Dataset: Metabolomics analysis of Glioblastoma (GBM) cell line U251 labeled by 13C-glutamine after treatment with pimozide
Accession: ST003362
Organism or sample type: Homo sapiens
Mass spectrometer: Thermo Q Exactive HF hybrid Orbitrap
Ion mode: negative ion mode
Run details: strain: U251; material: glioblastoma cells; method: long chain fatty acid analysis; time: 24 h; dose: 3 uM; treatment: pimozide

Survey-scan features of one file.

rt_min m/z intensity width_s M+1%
11.68 592.363 1.1e6 3 31
11.68 372.276 1.0e6 3 21
11.68 606.379 6.8e5 3 35
11.68 386.292 6.0e5 3 22
11.70 537.329 9.1e5 3 27
11.70 551.345 8.3e5 3 30
11.72 299.260 6.8e5 3 -
11.72 621.307 2.7e7 6 32
11.72 703.310 5.1e5 7 34
11.72 721.233 5.1e5 6 44
11.73 689.294 4.5e5 7 -
11.76 483.273 9.6e5 5 25
11.76 386.292 4.1e5 3 25
11.76 649.328 3.9e5 7 -
11.77 250.145 9.5e6 3 -
11.77 251.148 1.4e6 3 11
11.77 504.310 1.0e6 3 27
11.78 647.322 4.7e6 7 34
11.79 397.227 1.5e6 4 21
11.81 362.238 5.3e5 4 22
11.82 510.284 1.2e6 7 27
11.82 492.310 3.8e5 3 -
11.83 480.310 7.0e6 3 26
11.83 592.363 2.2e6 3 33
11.83 606.379 1.4e6 3 35
11.84 269.212 5.8e5 4 17
11.85 480.346 1.1e6 3 28
11.85 494.362 7.1e5 3 27
11.87 580.363 1.5e6 3 33
11.87 450.299 1.1e6 3 24
11.87 594.378 9.7e5 3 34
11.89 568.363 8.3e6 3 31
11.89 582.379 5.3e6 3 31
11.89 205.160 7.6e6 4 15
11.91 347.172 2.7e6 10 24
11.91 361.188 1.5e6 10 27
11.91 585.305 1.4e6 5 32
11.91 301.166 7.9e5 10 -
11.91 548.300 6.0e5 5 32
11.94 249.150 8.0e5 7 9
11.95 664.422 1.0e6 3 38
11.96 583.327 7.2e5 10 -
11.97 299.259 2.0e6 4 21
11.97 293.179 1.3e7 5 16
11.97 441.253 7.4e5 4 -
11.99 635.322 2.0e6 4 -
12.00 636.325 6.8e5 4 -
12.00 225.186 3.1e6 3 -
12.00 227.193 6.3e5 3 13
12.01 226.190 4.7e5 3 -
12.02 658.420 4.3e5 3 -
12.03 572.300 5.1e6 5 31
12.03 299.202 2.1e6 3 21
12.03 457.333 1.2e6 3 32
12.03 323.190 1.0e6 6 19
12.03 407.302 1.0e6 3 -
12.03 421.318 8.7e5 3 23
12.03 269.212 7.4e5 3 18
12.05 623.322 4.1e6 5 33
12.05 556.306 1.2e6 3 33
12.07 377.291 1.7e6 3 23
12.07 391.307 1.6e6 3 23
12.08 433.141 6.5e5 4 25
12.10 297.244 1.0e6 3 20
12.10 299.260 2.0e6 3 -
12.11 300.263 4.2e5 3 -
12.13 480.310 4.6e7 3 26
12.13 548.298 1.2e6 4 29
12.13 580.236 7.4e5 3 40
12.13 562.314 7.0e5 3 26
12.13 647.322 9.1e6 4 34
12.13 213.186 4.6e5 8 14
12.15 509.289 5.0e6 6 28
12.15 664.424 1.0e6 2 39
12.15 349.124 6.0e5 3 28
12.15 385.260 5.0e5 3 26
12.15 371.244 4.4e5 3 24
12.16 225.186 9.5e5 3 15
12.16 453.297 4.2e5 3 29
12.16 530.325 1.4e6 3 31
12.18 523.349 3.2e6 3 29
12.18 537.364 2.8e6 3 30
12.19 565.364 1.7e6 3 31
12.19 508.341 6.7e5 3 23
12.20 568.363 3.7e7 4 31
12.20 582.379 2.6e7 3 32
12.20 433.141 1.7e6 3 28
12.20 640.294 4.1e5 5 41
12.21 650.368 5.9e5 5 -
12.22 249.186 1.7e6 3 18
12.23 618.380 7.1e5 3 -
12.23 632.395 4.7e5 3 37
12.24 623.322 4.1e6 4 33
12.24 524.300 3.4e6 6 26
12.26 397.308 4.9e5 3 -
12.26 506.326 4.6e5 3 -
12.28 213.186 1.9e6 3 16
12.29 225.186 8.4e5 3 15
12.29 297.244 1.4e6 7 21
12.29 548.299 9.7e5 6 29
12.29 533.289 7.3e5 5 29
12.31 271.228 1.3e6 3 19
12.31 325.185 1.6e7 9 20
12.31 594.378 1.6e6 3 33
12.31 608.394 9.5e5 3 38
12.31 393.172 4.3e5 9 -
12.31 636.325 8.3e5 4 23
12.32 635.322 2.5e6 4 -
12.34 372.161 7.4e5 4 -
12.36 237.186 4.9e5 3 18
12.36 690.438 8.7e5 3 41
12.39 599.321 7.2e6 4 30
12.39 295.228 4.2e5 3 21
12.39 530.325 3.4e6 3 31
12.40 269.212 8.3e5 3 17
12.40 249.186 6.0e5 3 19
12.42 373.260 6.8e5 3 24
12.42 387.276 6.4e5 3 25
12.45 618.380 3.8e6 3 34
12.45 632.395 2.2e6 3 37
12.45 388.156 7.6e5 3 28
12.45 225.186 1.7e6 3 16
12.47 372.161 5.7e5 3 25
12.47 611.322 5.2e5 7 -
12.47 241.160 1.9e6 4 19
12.47 394.167 1.0e6 3 -
12.51 415.322 7.1e5 3 33
12.51 557.289 4.9e5 2 32
12.52 509.289 8.7e6 3 27
12.52 554.384 6.3e6 3 30
12.52 568.400 3.7e6 3 32
12.53 506.326 2.2e6 3 28
12.54 690.439 6.8e5 3 41
12.55 344.281 6.1e5 3 -
12.55 546.281 1.0e6 13 27
12.57 533.288 9.1e5 3 30
12.57 237.186 4.3e5 3 16
12.57 297.244 9.9e5 4 22
12.58 559.305 6.5e5 3 -
12.58 524.300 3.0e7 10 27
12.58 608.394 6.2e6 3 33
12.58 574.316 1.5e6 8 32
12.58 594.379 1.0e7 3 32
12.59 241.160 8.1e5 3 -
12.60 367.216 8.5e5 4 22
12.61 464.315 1.7e7 3 26
12.61 535.304 8.5e5 3 -
12.61 506.289 6.3e5 3 30
12.62 388.253 1.7e6 3 24
12.63 387.276 1.3e6 3 23
12.63 373.260 1.2e6 3 24
12.64 599.321 4.1e7 13 30
12.66 552.367 2.6e6 3 30
12.66 566.384 1.6e6 3 34
12.66 549.365 4.7e5 5 26
12.66 699.248 9.2e5 9 42
12.66 368.281 4.8e5 3 23
12.68 388.156 1.3e6 3 26
12.70 307.195 8.7e5 12 18
12.71 297.244 7.2e5 4 21
12.72 667.309 5.4e5 18 -
12.72 538.315 4.9e5 15 -
12.72 681.326 5.9e5 17 -
12.80 649.337 2.4e6 12 36
12.82 387.276 7.9e5 3 -
12.82 373.260 6.6e5 3 -
12.83 299.260 4.5e5 3 20
12.85 255.175 1.3e6 3 20
12.85 489.359 4.5e5 3 37
12.85 251.202 1.3e7 3 18
12.85 255.215 4.5e5 3 15
12.88 411.243 3.9e5 6 -
12.89 692.453 4.7e5 3 42
12.89 271.228 4.6e6 3 18
12.91 582.378 5.4e5 3 33
12.95 297.244 7.0e5 9 21
12.98 692.454 4.3e5 3 40
13.00 585.344 2.1e6 3 37
13.01 255.176 7.3e5 3 20
13.03 321.244 9.0e5 3 -
13.03 227.202 6.4e5 4 -
13.05 370.297 1.2e6 3 23
13.05 384.313 6.6e5 3 26
13.06 419.318 4.2e5 3 29
13.07 449.328 5.1e5 3 30
13.08 307.195 2.7e6 6 17
13.08 620.395 6.0e5 3 34
13.10 574.316 2.4e6 7 30
13.11 423.276 4.0e5 3 -
13.11 372.276 6.7e5 3 22
13.12 365.234 4.5e5 6 24
13.12 386.292 4.5e5 4 -
13.15 227.202 2.1e7 3 16
13.15 337.206 3.0e6 4 18
13.15 297.244 5.6e5 3 20
13.15 535.304 5.3e5 7 30
13.15 708.448 4.0e5 8 -
13.16 373.167 2.0e6 3 25
13.16 421.227 1.4e6 4 23
13.16 309.205 6.0e5 2 18
